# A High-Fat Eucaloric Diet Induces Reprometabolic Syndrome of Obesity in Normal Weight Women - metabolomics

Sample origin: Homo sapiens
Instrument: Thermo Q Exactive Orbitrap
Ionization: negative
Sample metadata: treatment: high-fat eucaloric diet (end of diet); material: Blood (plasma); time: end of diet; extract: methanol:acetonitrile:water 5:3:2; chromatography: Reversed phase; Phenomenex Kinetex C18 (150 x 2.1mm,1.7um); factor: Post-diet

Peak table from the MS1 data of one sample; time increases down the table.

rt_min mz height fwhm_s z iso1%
4.24 94.982 2.4e4 8 - -
4.24 178.942 2.4e4 10 - -
4.24 235.083 2.1e4 2 - -
4.24 165.019 2.0e4 5 - -
4.24 148.918 2.0e4 3 - -
4.25 169.061 1.0e5 23 - -
4.25 246.887 5.7e4 27 - -
4.25 200.880 5.3e4 14 - -
4.26 132.981 8.3e4 16 - -
4.26 150.937 6.8e4 15 - -
4.26 172.885 4.7e4 8 - -
4.26 258.906 2.8e4 16 - -
4.26 206.980 2.3e4 5 - -
4.26 168.948 4.5e4 22 - -
4.26 270.926 2.7e4 13 - -
4.29 100.998 1.7e5 2 - -
4.30 210.900 1.5e4 17 - -
4.31 253.988 1.7e4 9 - -
4.31 201.858 1.6e4 7 - -
4.31 269.983 1.6e4 2 - -
4.31 198.905 1.5e4 3 - -
4.31 207.052 2.3e4 20 - -
4.31 165.030 2.2e4 6 - -
4.31 139.943 1.9e4 7 - -
4.31 276.879 1.8e4 18 - -
4.31 185.056 1.7e4 5 - -
4.32 239.871 1.3e5 38 - -
4.32 117.931 2.3e4 11 - -
4.32 260.818 2.1e4 7 - -
4.32 145.923 1.9e4 7 - -
4.32 182.962 1.9e4 9 - -
4.32 259.819 1.7e4 6 - -
4.32 215.914 1.6e4 2 - -
4.32 192.948 2.3e4 5 - -
4.32 241.870 2.0e4 16 - -
4.33 183.934 1.8e4 7 - -
4.34 134.895 3.6e4 4 - -
4.34 150.889 3.6e4 11 - -
4.34 190.888 2.4e4 12 - -
4.34 316.779 2.3e4 7 - -
4.34 198.901 2.0e4 5 - -
4.34 178.948 2.0e4 8 - -
4.34 372.809 1.9e4 4 - -
4.34 341.796 1.9e4 7 - -
4.34 262.881 1.5e4 3 - -
4.34 136.936 1.3e4 3 - -
4.34 190.928 1.9e4 12 - -
4.34 160.934 1.8e4 5 - -
4.35 168.910 1.5e4 2 - -
4.36 198.905 1.5e4 9 - -
4.36 187.097 1.7e4 5 - -
4.38 117.931 1.9e4 10 - -
4.38 228.915 1.7e4 9 - -
4.38 116.948 1.4e4 6 - -
4.39 348.999 1.7e4 20 - -
4.42 151.014 1.3e4 3 - -
4.42 223.083 1.2e4 2 - -
4.43 100.022 1.2e4 4 - -
4.44 109.014 1.6e4 25 - -
4.44 254.865 2.4e4 16 - -
4.44 192.041 1.5e4 7 - -
4.44 202.073 1.4e4 11 - -
4.44 165.030 1.4e4 26 - -
4.44 255.866 1.3e4 5 - -
4.45 269.861 1.9e4 13 - -
4.45 127.075 1.7e4 5 - -
4.45 250.867 1.6e4 23 - -
4.45 169.908 1.5e4 10 - -
4.45 219.963 1.5e4 6 - -
4.45 230.948 1.5e4 4 - -
4.45 266.862 1.4e4 19 - -
4.45 215.914 1.4e4 16 - -
4.45 92.973 1.3e4 12 - -
4.45 137.966 1.1e4 3 - -
4.46 270.860 1.7e4 23 - -
4.46 197.067 1.4e4 26 - -
4.46 146.045 1.3e4 16 - -
4.46 272.861 2.6e4 20 - -
4.46 207.105 1.7e4 11 - -
4.46 185.056 1.4e4 25 - -
4.46 66.016 1.4e4 12 - -
4.47 253.866 2.0e4 23 - -
4.50 183.040 1.3e4 3 - -
4.51 258.868 1.1e4 6 - -
4.51 252.865 1.1e4 6 - -
4.54 203.023 1.3e4 4 - -
4.54 172.965 1.2e4 4 - -
4.57 100.998 1.5e5 2 - -
4.57 88.039 1.1e4 5 - -
4.62 196.910 1.1e4 2 - -
4.63 235.954 1.2e4 2 - -
4.63 256.919 1.3e4 18 - -
4.63 311.902 1.1e4 7 - -
4.64 193.926 1.1e4 7 - -
4.66 129.066 1.1e4 6 - -
4.69 156.990 1.2e4 26 - -
4.69 99.990 1.8e4 10 - -
4.69 150.946 1.2e4 22 - -
4.69 80.000 1.1e4 6 - -
4.71 221.068 1.2e4 3 - -
4.71 187.097 1.3e4 14 - -
4.71 128.009 1.1e4 11 - -
4.72 151.014 1.3e4 14 - -
4.72 183.052 1.1e4 4 - -
4.73 118.926 1.5e5 6 - -
4.74 124.998 1.4e4 20 - -
4.74 200.067 1.1e4 7 - -
4.74 141.988 1.1e4 3 - -
4.74 142.013 1.3e4 13 - -
4.77 116.923 3.6e4 18 - -
4.80 118.926 1.3e5 4 - -
4.84 118.926 1.2e5 3 - -
4.85 115.002 1.7e4 6 - -
4.85 332.884 1.2e4 6 - -
4.85 172.997 1.3e4 18 - -
4.87 100.998 1.4e5 4 - -
4.87 141.988 1.1e4 4 - -
